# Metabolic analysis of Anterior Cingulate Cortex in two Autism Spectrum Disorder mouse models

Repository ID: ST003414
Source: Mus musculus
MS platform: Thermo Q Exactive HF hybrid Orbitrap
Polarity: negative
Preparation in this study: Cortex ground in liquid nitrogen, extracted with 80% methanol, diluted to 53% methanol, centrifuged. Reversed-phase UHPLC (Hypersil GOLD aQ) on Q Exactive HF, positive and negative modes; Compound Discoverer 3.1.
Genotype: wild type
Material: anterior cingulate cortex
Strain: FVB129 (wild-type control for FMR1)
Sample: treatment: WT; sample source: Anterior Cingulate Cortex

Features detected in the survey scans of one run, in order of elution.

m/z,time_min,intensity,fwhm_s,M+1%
235.171,14.06,1.3e5,6,-
301.167,14.07,1.1e6,5,14
257.213,14.07,9.0e5,4,-
381.081,14.07,5.0e5,14,20
361.188,14.07,2.5e5,4,-
321.090,14.07,1.5e5,17,-
283.228,14.09,7.8e5,5,17
313.239,14.09,5.2e5,6,-
263.202,14.09,5.0e5,4,-
315.255,14.09,4.4e5,5,-
115.943,14.09,2.2e5,7,-
591.413,14.10,3.1e5,4,-
225.223,14.10,3.1e5,4,-
369.138,14.10,3.1e5,4,-
284.224,14.10,2.1e5,4,-
630.389,14.10,1.8e5,4,-
322.276,14.12,3.0e5,7,-
375.095,14.12,2.7e5,6,-
382.296,14.12,1.5e5,9,-
430.355,14.12,1.4e5,4,-
507.136,14.12,1.3e5,5,-
436.205,14.12,1.0e5,14,-
384.312,14.13,4.8e5,11,-
323.260,14.13,2.9e5,7,-
305.180,14.13,2.6e5,5,-
381.259,14.13,1.4e5,16,-
421.227,14.15,1.1e6,5,-
381.252,14.15,1.8e5,43,-
324.292,14.15,1.6e5,9,-
165.838,14.15,1.6e5,38,-
856.573,14.15,1.5e5,21,-
149.025,14.16,3.5e5,132,-
664.067,14.16,3.2e5,6,-
345.244,14.16,2.6e5,5,-
340.249,14.16,1.2e5,5,-
287.223,14.18,9.4e5,5,-
321.221,14.18,7.5e5,4,-
150.024,14.18,2.1e5,190,-
746.515,14.19,1.5e5,53,-
115.900,14.19,1.5e5,6,-
532.258,14.19,1.4e5,27,55
685.322,14.19,1.4e5,4,-
498.264,14.19,1.3e5,4,-
541.179,14.21,6.7e5,5,33
321.211,14.21,5.8e5,5,-
360.222,14.21,2.4e5,5,-
522.264,14.21,1.8e5,5,-
225.026,14.21,1.8e5,4,-
240.060,14.21,1.3e5,4,-
239.060,14.22,9.8e5,6,-
419.122,14.22,2.9e5,7,-
890.594,14.22,2.7e5,57,-
224.028,14.22,2.6e5,5,-
165.041,14.22,1.8e5,5,-
367.286,14.22,1.7e5,6,-
149.010,14.22,1.6e5,4,-
508.136,14.22,1.1e5,24,-
526.316,14.24,3.8e5,6,-
585.205,14.24,3.2e5,4,-
382.351,14.24,1.3e5,18,-
331.250,14.26,4.9e5,5,-
381.160,14.26,3.9e5,25,24
319.229,14.26,2.7e5,5,-
452.279,14.26,2.3e5,5,-
201.958,14.26,1.1e5,34,-
283.228,14.27,9.3e5,6,19
790.563,14.27,8.2e5,58,-
299.260,14.27,7.1e5,5,-
337.186,14.27,6.6e5,17,21
832.572,14.27,1.4e5,38,-
865.581,14.27,1.3e5,24,-
338.208,14.27,1.0e5,5,-
481.259,14.29,4.9e5,5,-
441.181,14.29,2.4e5,20,-
388.149,14.29,1.7e5,39,-
1090.984,14.29,1.5e5,18,-
386.152,14.29,1.5e5,30,-
472.211,14.29,1.3e5,15,-
437.134,14.29,9.8e4,7,-
325.074,14.30,7.0e5,5,-
726.546,14.30,3.0e5,27,-
375.275,14.30,2.3e5,4,-
341.146,14.30,1.1e5,27,-
661.386,14.32,8.9e5,5,-
651.377,14.32,6.0e5,5,-
705.412,14.32,4.8e5,4,-
395.154,14.32,3.5e5,4,-
791.566,14.32,3.5e5,49,-
647.385,14.32,3.1e5,6,60
379.194,14.32,2.5e5,4,-
115.924,14.32,2.4e5,5,-
617.428,14.32,2.4e5,5,-
725.363,14.32,2.3e5,6,-
454.056,14.32,2.2e5,4,-
465.247,14.32,1.1e5,11,-
423.116,14.33,9.4e5,6,28
407.188,14.33,7.5e5,5,31
387.148,14.33,7.0e5,38,-
344.142,14.33,5.8e5,37,-
441.105,14.33,4.6e5,5,-
488.251,14.33,4.2e5,44,-
377.232,14.33,2.7e5,11,-
749.438,14.33,2.6e5,4,-
549.145,14.33,2.4e5,21,-
106.278,14.33,1.8e5,4,-
315.255,14.33,1.8e5,5,-
501.148,14.33,1.7e5,4,-
479.119,14.33,1.6e5,4,-
504.142,14.33,1.3e5,14,-
432.263,14.33,1.2e5,10,-
309.244,14.33,1.1e5,14,-
643.291,14.35,8.4e5,5,43
450.264,14.35,7.5e5,6,-
850.472,14.35,2.6e5,7,-
619.369,14.35,1.9e5,5,-
490.126,14.35,1.9e5,21,-
1091.988,14.35,1.4e5,8,-
462.255,14.35,1.2e5,19,-
658.420,14.36,4.5e5,4,-
302.292,14.36,2.4e5,17,-
321.298,14.36,1.8e5,22,-
432.157,14.36,1.8e5,23,-
478.145,14.36,1.4e5,14,-
375.202,14.36,1.2e5,13,-
309.205,14.38,7.1e5,4,-
333.227,14.38,5.3e5,4,-
293.212,14.38,4.8e5,7,-
289.220,14.38,4.6e5,5,-
671.322,14.38,4.1e5,3,-
563.418,14.38,3.8e5,5,-
327.127,14.38,3.5e5,5,-
478.295,14.38,3.5e5,5,-
315.235,14.38,3.2e5,4,-
371.154,14.38,3.1e5,4,-
115.926,14.38,3.0e5,20,-
332.230,14.38,2.5e5,4,-
627.381,14.38,2.4e5,19,-
459.138,14.38,2.1e5,35,-
845.612,14.38,1.9e5,36,-
820.602,14.38,1.6e5,36,-
727.550,14.38,1.4e5,28,-
347.260,14.38,1.2e5,7,-
548.408,14.38,1.2e5,12,-
299.260,14.39,9.9e5,4,-
142.068,14.39,7.5e5,6,-
481.237,14.39,6.0e5,6,-
668.195,14.39,4.4e5,5,-
152.996,14.39,3.8e5,6,-
142.071,14.39,3.1e5,5,-
625.186,14.39,2.5e5,4,-
623.417,14.39,2.5e5,4,-
894.460,14.39,2.4e5,7,48
404.163,14.39,2.3e5,4,-
142.319,14.39,2.2e5,4,-
1137.543,14.39,2.2e5,4,-
535.130,14.39,1.6e5,37,-
548.148,14.39,1.5e5,24,-
420.244,14.39,1.5e5,39,-
806.548,14.39,1.3e5,12,-
386.238,14.41,5.9e5,4,-
489.247,14.41,3.4e5,39,-
445.136,14.41,2.7e5,4,-
367.217,14.41,2.6e5,4,-
446.242,14.41,1.9e5,30,-
868.689,14.41,1.6e5,29,-
444.244,14.42,5.5e5,36,-
599.418,14.42,4.2e5,5,46
305.216,14.42,3.5e5,17,-
844.610,14.42,3.5e5,39,-
186.114,14.42,2.8e5,6,-
792.575,14.42,2.7e5,36,-
321.244,14.42,2.5e5,5,-
566.229,14.42,2.2e5,21,-
375.237,14.42,2.1e5,24,-
536.237,14.42,1.8e5,21,-
1049.566,14.44,8.1e5,5,57
624.206,14.44,7.6e5,5,-
131.070,14.44,7.3e5,5,-
606.283,14.44,7.0e5,6,36
354.244,14.44,5.7e5,4,-
154.948,14.44,3.4e5,14,-
131.073,14.44,3.0e5,5,-
640.220,14.44,2.1e5,4,-
445.240,14.46,5.5e5,36,-
168.963,14.46,5.5e5,20,-
285.244,14.46,5.0e5,5,-
431.155,14.46,4.8e5,36,-
506.350,14.46,2.9e5,5,-
487.254,14.46,2.7e5,38,-
641.219,14.46,2.6e5,5,-
924.457,14.46,2.6e5,4,-
115.945,14.46,2.4e5,8,-
481.173,14.46,2.3e5,14,-
492.123,14.46,2.2e5,21,-
421.240,14.46,2.1e5,9,-
245.195,14.46,1.7e5,19,-
519.157,14.46,1.4e5,27,-
507.274,14.47,7.4e5,5,-
449.328,14.47,6.0e5,5,-
360.255,14.47,5.8e5,5,-
